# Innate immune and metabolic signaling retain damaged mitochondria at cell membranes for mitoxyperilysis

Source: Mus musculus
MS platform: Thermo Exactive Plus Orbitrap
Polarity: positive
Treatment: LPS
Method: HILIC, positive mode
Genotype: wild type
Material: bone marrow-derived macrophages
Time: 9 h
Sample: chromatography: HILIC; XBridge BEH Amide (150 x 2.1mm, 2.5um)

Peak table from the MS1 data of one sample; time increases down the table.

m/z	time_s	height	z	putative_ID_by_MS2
581.307	706	3.6e6	1
137.046	708	4.7e8	1
182.103	708	1.3e7	1
138.043	708	6.5e6	-
113.034	710	1.3e7	1
248.221	715	1.6e7	1	C13H30NO3+
159.028	720	1.3e7	1
163.133	722	8.0e7	1
404.141	722	1.9e7	1
89.060	722	9.4e6	-
266.088	722	5.2e6	1
180.159	722	4.3e6	1
285.216	724	4.6e6	1
284.098	724	4.0e6	1	C10H14N5O5+
142.159	726	4.4e6	-	C9H20N+
279.169	729	4.9e6	1
72.081	729	3.9e6	-
160.133	729	3.7e6	-
107.070	731	1.8e7	-	C4H11O3+
268.103	734	1.3e9	1	C10H13N5O4 [M+H]+
136.062	734	7.9e7	1
269.101	734	2.0e7	1
170.129	734	5.2e6	1	C8H16N3O+
290.085	734	4.8e6	-
114.066	736	7.2e7	1	C4H8N3O+
227.125	736	3.7e6	1	C8H15N6O2+
226.082	743	7.0e6	1
164.056	748	4.2e6	1
526.313	750	3.7e6	1	C24H49NO9P+
146.117	755	4.9e6	1	C7H16NO2+
153.041	757	4.4e6	1
220.118	760	4.9e7	1	pantothenic acid, C9H17NO5 [M+H]+
339.288	760	4.2e6	1
171.149	767	4.8e8	1	C9H19N2O+
154.122	767	1.4e7	1	C9H16NO+
583.323	767	9.4e6	1
377.267	767	7.1e6	1
265.178	767	5.1e6	1
165.139	767	4.3e6	-	C10H17N2+
198.087	769	6.6e6	1	C8H12N3O3+
100.112	772	1.1e7	1	C6H14N+
300.277	776	2.3e7	2
599.547	776	4.5e6	1
158.154	791	2.8e7	1
173.165	791	1.7e7	1
112.050	793	9.2e6	1
342.176	793	7.2e6	1
165.138	793	4.4e6	-	C10H17N2+
291.069	795	6.7e6	1
118.123	798	8.9e7	1
246.169	800	1.0e7	1
202.180	802	4.2e7	1	4-Hydroxy-1-(2-hydroxyethyl)-2,2,6,6-tetramethylpiperidine, C11H23NO2 [M+H]+
199.180	802	1.6e7	1
215.175	802	4.2e6	1	C11H23N2O2+
245.185	805	7.1e6	-
183.149	805	3.9e6	-
185.165	807	7.4e7	1	C10H21N2O+
137.046	816	9.2e8	1
269.087	816	9.4e7	1
327.140	816	2.5e7	1
138.043	816	1.3e7	-
537.168	816	4.3e6	1
243.183	824	4.6e6	-
104.107	826	6.0e8	1
105.110	826	3.3e7	1
329.149	826	1.4e7	1
143.118	831	5.9e6	1	C7H15N2O+
152.057	833	3.7e6	1
90.091	836	9.3e6	1
232.154	838	1.3e7	1	C11H22NO4+
338.049	838	8.1e6	-
340.046	838	6.7e6	-
336.052	838	4.3e6	-
177.043	838	3.8e6	-
179.040	838	3.7e6	-
295.164	843	4.2e6	1	C15H23N2O4+
137.071	845	4.6e6	-
302.195	848	5.3e6	1
238.093	848	3.5e6	1	Biopterin, C9H11N5O3 [M+H]+
699.243	850	6.4e6	1
188.070	852	2.0e8	1
205.097	852	9.9e7	1	C11H13N2O2+
74.096	852	4.2e7	1
146.060	852	9.1e6	1
159.092	852	5.8e6	1
144.081	852	4.8e6	1
132.081	852	3.8e6	1
231.170	854	2.0e7	1	C11H23N2O3+
120.081	857	6.5e8	1	C8H10N+
166.086	857	6.2e8	1	C9H11NO2 [M+H]+
174.058	857	1.5e7	1	C7H12NO2S+
131.049	857	1.3e7	1
149.060	857	1.2e7	1
103.054	857	1.0e7	1
118.065	857	7.6e6	1
257.982	857	5.5e6	1
192.069	859	6.6e6	1	C7H14NO3S+
146.165	859	5.8e6	1
132.102	866	4.2e8	1
86.096	866	2.1e8	1	C5H12N+
366.138	866	3.0e7	1	C14H24NO10+
204.086	866	7.3e6	1
759.926	866	4.5e6	2
265.111	868	8.0e7	1	C12H17N4OS+
122.071	868	4.3e7	1	C6H8N3+
218.138	868	2.2e7	1
144.048	868	1.9e7	1
87.100	868	1.2e7	1
274.091	868	5.8e6	1	C11H16NO7+
138.055	868	4.8e6	1	C7H8NO2+
223.998	868	4.6e6	1
112.050	870	8.7e7	1
244.092	870	3.1e7	1
259.147	870	4.5e6	-	C12H23N2O2S+
112.896	880	9.6e7	-
114.893	880	4.6e7	-
201.089	880	1.1e7	1
262.757	880	8.8e6	-
336.690	880	8.0e6	-
260.760	880	6.8e6	-
186.828	880	5.3e6	-
338.687	880	5.3e6	-
116.891	880	4.9e6	-
334.692	880	4.8e6	-
264.755	880	3.9e6	-
188.825	880	3.8e6	-
358.979	884	3.7e6	-
259.147	887	4.4e6	-	C12H23N2O2S+
223.998	887	3.7e6	-
132.102	889	3.5e8	1
86.096	889	2.3e8	1	C5H12N+
284.098	889	2.3e7	1
204.086	889	8.2e6	1	C8H14NO5+
229.154	889	6.8e6	1
138.055	889	5.9e6	1	C7H8NO2+
69.070	889	4.9e6	-
174.058	889	4.5e6	1
186.076	889	3.9e6	-
152.057	891	4.7e7	1	C5H6N5O+
218.138	891	1.4e7	-
430.696	898	1.9e7	-
432.693	898	1.8e7	-
428.698	898	8.8e6	-
606.568	898	7.6e6	-
604.571	898	5.6e6	-
664.526	898	4.7e6	-
780.442	898	3.7e6	-
784.436	898	3.6e6	-
146.165	901	1.7e7	1	spermidine, C7H19N3 [M+H]+
129.138	903	4.0e6	1
203.223	905	4.6e6	1
185.115	907	2.9e8	-
316.775	907	1.5e7	-
490.651	907	1.2e7	-
488.654	907	1.1e7	-
434.690	907	9.2e6	-
492.648	907	7.3e6	-
608.565	907	6.4e6	-
666.523	907	4.5e6	-
782.439	907	4.3e6	1
486.657	907	4.1e6	-
546.613	907	3.5e6	-
80.948	910	2.1e8	-
82.945	910	7.7e7	-
196.865	910	2.8e7	-
256.820	910	2.7e7	-
198.862	910	2.7e7	-
314.778	910	2.4e7	-
254.823	910	2.1e7	-
312.781	910	1.5e7	-
258.817	910	1.3e7	-
372.737	910	1.1e7	-
200.859	910	8.8e6	-
374.734	910	8.6e6	-
140.903	910	7.1e6	-
370.740	910	5.6e6	-
548.610	910	4.7e6	-
318.772	910	4.7e6	-
630.612	910	4.3e6	-
376.731	910	3.7e6	-
278.867	912	1.6e7	1
174.014	912	1.5e7	-
454.740	912	1.2e7	-
398.778	912	1.0e7	-
138.906	912	1.0e7	-
456.737	912	9.8e6	-
512.699	912	8.1e6	-
514.696	912	8.0e6	-
452.743	912	5.8e6	-
572.654	912	4.8e6	-
570.657	912	4.6e6	-
516.693	912	4.3e6	-
458.734	912	4.0e6	-
574.651	912	3.6e6	-
510.702	912	3.5e6	-
140.068	914	1.3e8	1
220.909	914	7.7e7	-
222.906	914	5.0e7	1
420.826	914	1.8e7	-
302.912	914	1.6e7	-
360.870	914	1.4e7	-
362.867	914	1.4e7	-
418.829	914	1.3e7	-
442.873	914	1.1e7	-
444.870	914	1.1e7	-
304.909	914	1.0e7	-
162.951	914	1.0e7	-
422.823	914	7.8e6	-
230.938	914	7.2e6	-
364.864	914	4.3e6	-
524.877	914	4.0e6	-
526.874	914	3.9e6	-
244.953	916	1.6e8	1
326.956	916	2.0e7	1
466.918	916	1.4e7	-
384.915	916	1.2e7	-
548.922	916	1.2e7	1
630.923	916	1.0e7	-
468.915	916	9.8e6	1
712.926	916	7.6e6	-
386.912	916	7.5e6	-
632.920	916	6.4e6	-
714.922	916	4.9e6	-
194.022	916	4.6e6	-
408.959	919	4.3e7	1
490.963	919	3.6e7	1
572.965	919	2.4e7	1
654.968	919	1.9e7	1
736.970	919	1.7e7	1
254.982	919	1.1e7	1
818.973	921	1.4e7	1
203.052	921	5.2e6	1
186.118	928	2.6e7	-
226.105	928	1.4e7	1
308.107	928	6.3e6	1
802.015	928	5.5e6	-
884.018	928	4.4e6	-
789.993	928	4.1e6	2
204.123	928	3.5e6	-
162.050	934	6.3e7	1
326.055	934	4.8e7	1
572.064	934	1.5e7	1
490.062	934	1.4e7	1
408.058	934	9.6e6	1
654.067	934	7.7e6	1
244.053	934	6.8e6	1
736.069	934	5.8e6	1
818.072	934	4.1e6	1
226.045	937	1.2e7	1
390.050	937	4.9e6	-
169.986	939	1.5e8	1
333.991	939	7.6e7	1
580.000	939	4.7e7	1
497.997	939	3.8e7	1
148.004	939	3.7e7	-
415.994	939	3.5e7	1
251.988	939	3.5e7	1
662.003	939	2.0e7	1
744.005	939	1.6e7	1
644.993	939	1.2e7	-
826.008	939	1.1e7	1
398.984	939	9.4e6	-
562.990	939	8.7e6	-
480.988	939	7.7e6	-
391.049	939	5.5e6	-
726.995	939	4.8e6	-
637.057	939	4.5e6	1
808.998	939	3.7e6	-
205.068	943	5.6e7	1
104.107	943	4.0e6	-
226.105	945	4.0e7	1
308.107	945	1.4e7	1
167.031	945	8.9e6	-
204.123	945	7.8e6	-
390.110	945	3.6e6	-
160.034	948	1.2e7	1
324.040	948	9.8e6	1
570.048	948	3.7e6	1
203.052	952	7.2e7	-
243.095	954	4.1e6	1
843.518	954	4.0e6	1
515.007	957	1.9e8	1
433.004	957	1.8e8	1
597.010	957	9.9e7	1
679.011	957	7.9e7	1
761.013	957	5.7e7	1
843.016	957	4.8e7	1
802.015	957	8.7e6	1
884.018	957	7.4e6	-
720.013	957	5.2e6	2
802.517	957	3.8e6	1
268.998	959	5.3e8	1
186.995	959	1.8e8	1
351.000	959	1.1e8	1
225.034	961	1.5e7	1
389.040	961	9.4e6	1
165.013	961	4.4e6	-
135.003	961	3.9e6	-
635.048	963	7.3e6	1
204.056	963	4.7e6	-
553.047	963	3.5e6	1
857.088	970	1.5e7	1
809.051	970	4.2e6	-
768.049	970	3.7e6	2
529.079	972	6.8e7	1
611.080	972	6.5e7	1
693.082	972	5.4e7	1
775.085	972	2.8e7	1
816.087	972	3.6e6	2
864.123	972	3.6e6	1
261.087	975	1.7e9	1	C8H18N2O4S [M+Na]+
283.069	975	5.0e8	1
365.072	975	1.5e8	1
447.075	975	1.1e8	1
499.186	975	8.4e7	1
543.150	975	7.8e7	1
239.106	975	7.5e7	1	4-(2-Hydroxyethyl)-1-piperazineethanesulfonic acid, C8H18N2O4S [M+H]+
625.152	975	6.1e7	1
707.154	975	5.7e7	1
521.168	975	5.3e7	1
789.157	975	4.0e7	1
803.228	975	2.7e7	1
871.159	975	2.3e7	1
885.231	975	1.9e7	1
781.246	975	1.3e7	-
262.087	975	9.2e6	-
262.085	975	8.2e6	-
666.153	975	8.2e6	2
748.155	975	6.8e6	2
302.114	975	6.1e6	1
423.213	975	5.8e6	1
700.118	975	5.7e6	2
796.192	975	5.5e6	2
659.118	975	5.3e6	2
741.120	975	5.2e6	1
837.193	975	5.1e6	2
830.159	975	4.9e6	2
782.121	975	4.9e6	1
618.116	975	4.6e6	2
878.195	975	4.2e6	2
823.123	975	4.1e6	2
543.652	975	3.6e6	-
577.115	975	3.6e6	2
734.084	979	4.1e6	-
490.963	983	3.7e6	1
516.010	986	2.8e7	-
598.013	986	1.7e7	1
244.953	986	8.3e6	-
254.982	992	3.8e6	1
802.015	995	1.1e7	-
515.007	997	2.0e8	-
597.010	997	1.1e8	-
679.011	997	8.6e7	1
761.013	997	6.3e7	1
843.016	997	5.7e7	1
884.018	997	9.1e6	-
720.013	997	6.9e6	-
802.517	997	4.8e6	-
843.518	997	4.3e6	-
433.004	999	1.9e8	1
517.012	999	5.9e6	-
317.996	1006	8.7e6	1
153.991	1006	6.5e6	-
564.005	1006	5.1e6	1
482.002	1006	4.4e6	1
884.520	1009	4.2e6	-
298.024	1018	3.3e7	1
134.019	1018	2.3e7	1
544.034	1018	1.4e7	1
462.030	1018	1.1e7	1
626.035	1018	7.7e6	1
708.038	1018	6.0e6	1
380.027	1018	5.4e6	1
790.040	1018	4.1e6	1
369.072	1020	3.8e6	-
176.040	1024	1.7e8	1
154.059	1024	1.5e8	1
136.048	1024	1.5e8	1
340.046	1024	7.8e7	1
586.055	1024	4.2e7	1
504.052	1024	3.9e7	1
258.043	1024	3.6e7	1
132.077	1024	3.3e7	1
422.049	1024	3.1e7	1
668.057	1024	2.1e7	1
411.094	1024	1.7e7	1
750.059	1024	1.6e7	1
329.091	1024	1.5e7	1
832.063	1024	1.1e7	1
575.100	1024	1.1e7	1
657.103	1024	9.2e6	1
307.109	1024	8.3e6	-
493.097	1024	7.0e6	1
482.143	1024	3.9e6	-
739.105	1024	3.7e6	1
285.127	1024	3.7e6	-
837.538	1026	3.7e6	1
878.540	1026	3.5e6	1
184.094	1031	2.1e7	1
164.029	1038	3.1e7	1
